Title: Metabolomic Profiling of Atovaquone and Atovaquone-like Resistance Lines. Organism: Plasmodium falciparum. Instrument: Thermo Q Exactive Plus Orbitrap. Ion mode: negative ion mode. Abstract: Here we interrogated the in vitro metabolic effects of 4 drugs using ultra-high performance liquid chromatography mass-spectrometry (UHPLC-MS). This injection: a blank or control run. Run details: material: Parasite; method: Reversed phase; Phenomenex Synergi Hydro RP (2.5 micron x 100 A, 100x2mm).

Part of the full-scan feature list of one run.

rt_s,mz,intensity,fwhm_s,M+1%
1173,627.533,7.7e4,6,-
1173,709.585,7.6e4,3,-
1173,403.274,7.2e4,8,-
1173,625.517,7.2e4,6,-
1173,446.348,6.7e4,11,-
1173,314.253,6.6e4,8,-
1173,424.355,6.4e4,12,-
1173,392.316,6.4e4,5,-
1173,509.269,5.8e4,5,-
1174,349.227,1.9e5,6,-
1174,543.363,1.2e5,6,-
1174,723.601,7.3e4,5,-
1174,499.248,7.0e4,8,-
1174,481.201,6.1e4,7,-
1174,404.227,6.0e4,14,-
1175,313.250,3.2e5,9,-
1175,487.300,1.8e5,5,-
1175,542.367,6.0e4,4,-
1175,376.245,5.9e4,5,-
1175,421.271,2.8e5,9,24
1175,314.234,2.3e5,7,22
1175,342.265,1.1e5,8,-
1175,362.255,1.1e5,7,-
1175,440.358,7.6e4,9,-
1175,351.224,7.5e4,4,-
1175,324.255,7.2e4,20,-
1175,424.344,7.1e4,9,-
1175,481.348,6.6e4,12,-
1176,608.538,1.1e5,5,-
1176,293.176,6.2e4,6,-
1176,412.271,2.1e5,30,23
1176,426.323,1.0e5,6,-
1176,838.941,8.2e4,6,-
1177,418.967,2.4e5,6,-
1177,540.402,1.8e5,8,33
1177,485.396,1.8e5,5,26
1177,579.472,1.6e5,5,-
1177,317.200,1.4e5,6,-
1177,508.376,1.3e5,6,-
1177,321.255,7.5e4,18,-
1178,557.490,3.5e5,5,33
1178,529.386,2.6e5,5,26
1178,531.402,1.4e5,8,27
1178,457.329,1.0e5,8,-
1178,600.460,1.0e5,6,-
1178,554.417,7.3e4,6,-
1178,553.422,6.5e4,10,-
1178,473.396,6.1e4,31,-
1178,489.391,5.8e4,5,-
1178,291.198,4.0e5,6,-
1178,459.345,3.5e5,5,24
1178,511.375,3.5e5,6,26
1178,596.465,2.9e5,5,34
1178,256.192,2.7e5,8,16
1178,326.164,2.7e5,5,-
1178,514.422,2.7e5,5,31
1178,497.396,2.3e5,6,27
1178,334.208,2.3e5,6,-
1178,544.433,2.2e5,6,30
1178,501.391,1.9e5,6,29
1178,530.417,1.9e5,5,34
1178,525.391,1.5e5,7,27
1178,471.381,1.4e5,6,-
1178,401.258,1.3e5,6,-
1178,269.131,1.3e5,5,-
1178,479.311,1.2e5,6,-
1178,592.433,1.1e5,10,-
1178,566.454,9.6e4,9,-
1178,736.508,9.1e4,3,-
1178,510.428,8.2e4,4,-
1178,516.402,7.0e4,6,-
1178,624.460,7.0e4,5,-
1178,542.417,7.0e4,9,-
1178,528.438,6.9e4,4,-
1178,510.391,6.5e4,10,-
1178,293.193,6.2e4,5,-
1178,496.412,6.2e4,5,-
1178,298.163,6.2e4,5,-
1179,389.302,4.1e5,6,22
1179,586.480,2.9e5,5,37
1179,584.465,2.2e5,6,35
1179,582.449,2.2e5,10,-
1179,279.244,2.2e5,5,-
1179,350.217,2.1e5,7,-
1179,583.433,2.1e5,8,30
1179,480.381,1.5e5,5,31
1179,598.444,1.4e5,6,38
1179,528.402,1.3e5,5,29
1179,349.220,1.2e5,7,-
1179,539.407,1.1e5,6,-
1179,351.218,1.0e5,5,-
1179,497.233,9.5e4,6,-
1179,556.433,7.6e4,5,-
1179,565.345,7.4e4,4,-
1179,509.396,7.1e4,5,-
1179,495.381,6.9e4,9,-
1179,526.422,6.7e4,9,-
1179,570.449,6.5e4,9,-
1179,394.183,6.4e4,8,-
1179,455.349,6.2e4,23,-
1179,545.381,5.7e4,5,-
1179,515.407,3.4e5,6,26
1179,568.433,1.3e5,6,-
1179,572.465,9.4e4,5,-
1179,626.439,6.1e4,4,-
1180,337.250,2.2e5,12,22
1180,370.216,1.2e5,6,-
1181,256.228,3.0e5,7,18
1181,424.307,9.5e4,5,-
1181,292.205,6.9e4,6,-
1181,451.355,5.9e4,20,-
1181,455.277,5.7e4,16,-
1181,535.373,2.4e5,5,23
1181,529.422,1.5e5,5,-
1181,340.250,1.4e5,20,-
1181,564.439,1.3e5,6,30
1181,648.496,9.1e4,5,-
1181,561.391,7.5e4,5,-
1182,617.454,2.2e5,5,39
1182,696.413,1.2e5,9,46
1182,581.418,8.3e4,10,-
1182,539.443,8.1e4,4,-
1182,583.452,8.0e4,9,-
1182,563.407,6.8e4,6,-
1182,530.346,6.8e4,3,-
1182,385.344,6.4e4,8,-
1182,368.245,3.1e5,14,20
1182,397.271,2.2e5,22,23
1182,309.255,1.1e5,8,-
1182,526.459,1.1e5,23,-
1182,535.412,8.9e4,5,-
1183,421.156,4.2e5,5,23
1183,387.236,4.0e5,6,12
1183,364.211,2.9e5,6,17
1183,499.376,2.1e5,6,26
1183,612.331,2.0e5,5,33
1183,517.130,1.6e5,6,-
1183,638.512,1.5e5,6,43
1183,634.481,1.5e5,6,42
1183,369.312,1.4e5,8,-
1183,636.497,1.4e5,6,36
1183,567.439,1.4e5,8,31
1183,650.476,1.1e5,6,-
1183,587.405,1.1e5,4,-
1183,652.492,1.0e5,8,-
1183,359.184,1.0e5,5,-
1183,651.460,9.7e4,5,-
1183,448.174,9.2e4,5,-
1183,310.197,7.3e4,5,-
1183,712.493,6.3e4,9,-
1183,560.396,6.0e4,3,-
1183,344.225,6.0e4,5,-
1183,619.470,6.0e4,5,-
1183,386.240,5.8e4,5,-
1183,252.197,2.9e5,9,19
1183,279.208,2.5e5,9,17
1183,308.200,2.4e5,6,-
1183,663.367,1.8e5,4,34
1183,387.287,1.4e5,16,22
1183,473.230,1.3e5,4,-
1183,355.168,1.1e5,6,-
1183,753.447,6.4e4,5,-
1184,396.276,2.9e5,11,22
1184,385.179,1.8e5,6,25
1184,431.184,1.8e5,5,22
1184,331.239,7.4e4,9,-
1184,635.465,7.3e4,6,-
1184,650.512,7.3e4,6,-
1184,594.449,6.8e4,15,-
1184,527.203,6.6e4,6,-
1185,321.219,1.9e5,6,23
1185,594.964,3.9e5,5,11
1185,352.250,3.3e5,33,23
1185,355.261,3.2e5,12,23
1185,437.302,2.1e5,36,26
1185,320.223,1.9e5,11,21
1185,295.239,1.3e5,12,-
1185,480.417,1.1e5,11,32
1185,403.274,6.6e4,11,-
1185,302.197,5.8e4,8,-
1186,439.282,1.0e5,12,-
1186,428.321,7.3e4,9,-
1187,257.166,1.5e5,6,-
1187,444.467,7.2e4,6,-
1187,363.266,7.0e4,35,-
1187,606.449,5.9e4,7,-
1188,443.965,4.1e5,5,-
1188,427.318,2.9e5,11,-
1188,888.938,1.3e5,5,-
1188,421.970,8.3e4,6,-
1188,271.192,6.9e4,6,-
1188,308.223,3.9e5,7,19
1188,283.239,3.1e5,8,18
1188,469.438,3.0e5,18,31
1188,291.160,1.6e5,9,-
1188,501.250,1.4e5,24,29
1188,459.203,1.2e5,25,-
1188,367.297,9.7e4,10,-
1188,499.248,8.6e4,7,-
1188,449.174,8.4e4,25,-
